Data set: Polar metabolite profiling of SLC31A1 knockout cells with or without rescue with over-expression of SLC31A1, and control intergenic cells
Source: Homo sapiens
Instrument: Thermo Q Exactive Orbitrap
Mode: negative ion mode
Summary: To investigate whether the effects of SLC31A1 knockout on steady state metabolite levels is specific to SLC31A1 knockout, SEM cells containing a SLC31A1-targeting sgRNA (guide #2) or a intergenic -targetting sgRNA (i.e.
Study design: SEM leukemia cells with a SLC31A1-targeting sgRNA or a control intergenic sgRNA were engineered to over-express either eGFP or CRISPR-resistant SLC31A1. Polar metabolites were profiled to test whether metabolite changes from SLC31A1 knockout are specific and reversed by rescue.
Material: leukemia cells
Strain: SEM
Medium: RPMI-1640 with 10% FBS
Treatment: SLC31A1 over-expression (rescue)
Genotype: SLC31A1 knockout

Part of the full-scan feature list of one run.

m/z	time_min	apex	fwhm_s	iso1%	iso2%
197.977	12.42	7.4e5	29	-	-
521.958	12.42	5.7e5	11	13	14
197.996	12.42	5.5e5	10	-	-
154.005	12.42	4.5e5	6	-	-
604.071	12.42	4.3e5	11	17	4
791.941	12.42	3.6e5	47	-	-
183.013	12.42	3.1e5	44	-	-
260.475	12.42	3.0e5	9	-	-
402.011	12.42	3.0e5	10	-	-
369.000	12.42	2.8e5	13	-	-
310.988	12.45	3.0e6	11	8	3
388.966	12.45	2.0e6	10	16	-
105.019	12.45	2.0e6	11	-	-
163.025	12.45	2.0e6	13	-	-
249.025	12.45	1.6e6	10	11	-
80.965	12.45	1.3e6	70	-	-
309.992	12.45	7.6e5	10	-	-
387.970	12.45	6.6e5	8	-	-
358.955	12.45	6.1e5	16	12	-
251.971	12.45	5.4e5	11	-	-
233.030	12.45	3.1e5	29	-	-
466.944	12.45	2.8e5	7	9	21
321.046	12.48	3.0e5	13	-	-
248.041	12.50	6.2e5	19	20	-
289.029	12.50	3.3e5	341	-	-
792.936	12.50	3.0e5	34	-	-
337.042	12.52	1.7e6	13	-	-
76.970	12.53	2.6e6	36	-	-
215.020	12.53	1.1e6	18	-	-
790.938	12.53	1.1e6	37	-	-
114.056	12.53	4.6e5	120	-	-
428.933	12.53	2.9e5	18	-	-
130.051	12.53	2.6e5	135	-	-
201.004	12.53	2.5e5	11	-	-
116.983	12.56	2.7e6	11	-	-
304.079	12.58	8.2e5	10	15	-
192.911	12.58	9.1e5	29	-	-
270.889	12.58	6.1e5	28	-	-
351.860	12.58	4.0e5	26	-	-
113.024	12.58	2.6e5	18	-	-
196.903	12.61	6.4e5	31	-	-
273.883	12.64	2.3e6	29	-	-
274.881	12.64	9.9e5	28	-	-
307.031	12.64	3.7e5	23	5	-
295.885	12.64	3.0e5	41	-	-
656.889	12.64	2.8e5	35	-	-
195.906	12.67	2.7e6	31	10	-
166.054	12.67	4.0e5	11	-	-
396.970	12.69	4.6e5	13	-	-
76.970	12.72	2.8e6	21	-	-
105.019	12.72	1.7e6	18	-	-
350.861	12.72	1.6e6	29	-	-
96.977	12.72	1.0e6	7	-	-
197.996	12.72	9.9e5	21	-	-
277.020	12.72	2.6e5	11	-	-
136.994	12.75	1.3e6	21	-	-
154.047	12.75	2.7e5	19	-	-
197.974	12.77	5.5e5	8	-	-
183.005	12.77	4.9e5	15	-	-
197.912	12.77	3.9e5	21	-	-
153.946	12.77	3.2e5	21	-	-
197.977	12.80	1.7e6	21	-	-
460.901	12.80	1.6e6	36	17	-
151.994	12.80	1.5e6	24	-	-
125.007	12.80	1.2e6	29	-	-
286.919	12.80	1.1e6	58	12	-
154.003	12.80	9.7e5	26	-	-
154.002	12.80	7.4e5	16	-	-
110.991	12.80	6.7e5	44	-	-
295.918	12.80	5.5e5	21	3	-
459.906	12.80	5.4e5	37	-	-
388.945	12.80	4.1e5	27	-	-
139.015	12.80	3.8e5	26	-	-
108.004	12.83	3.3e6	28	6	5
154.965	12.83	3.1e6	13	-	-
152.989	12.83	2.1e6	50	-	-
107.999	12.83	1.6e6	24	-	-
108.992	12.83	8.9e5	24	-	-
219.015	12.83	7.3e5	13	-	-
229.959	12.83	5.6e5	33	16	13
137.036	12.83	5.4e5	110	-	-
289.020	12.83	5.0e5	16	-	-
338.989	12.83	3.6e5	15	-	-
325.933	12.83	2.5e5	7	-	-
458.903	12.85	3.2e6	36	-	-
197.978	12.85	1.6e6	23	-	-
136.994	12.85	1.5e6	10	-	-
154.996	12.85	1.1e6	23	-	-
198.986	12.85	1.0e6	29	-	-
213.981	12.85	9.4e5	24	-	-
125.002	12.85	8.7e5	24	-	-
219.969	12.85	7.4e5	28	-	-
135.986	12.85	6.1e5	44	-	-
154.994	12.85	3.8e5	24	-	-
105.019	12.88	1.7e6	11	-	-
199.991	12.88	1.3e6	33	-	-
153.991	12.88	1.3e6	11	-	-
122.991	12.88	9.2e5	39	-	-
125.995	12.88	7.7e5	23	-	-
154.005	12.88	4.0e5	15	-	-
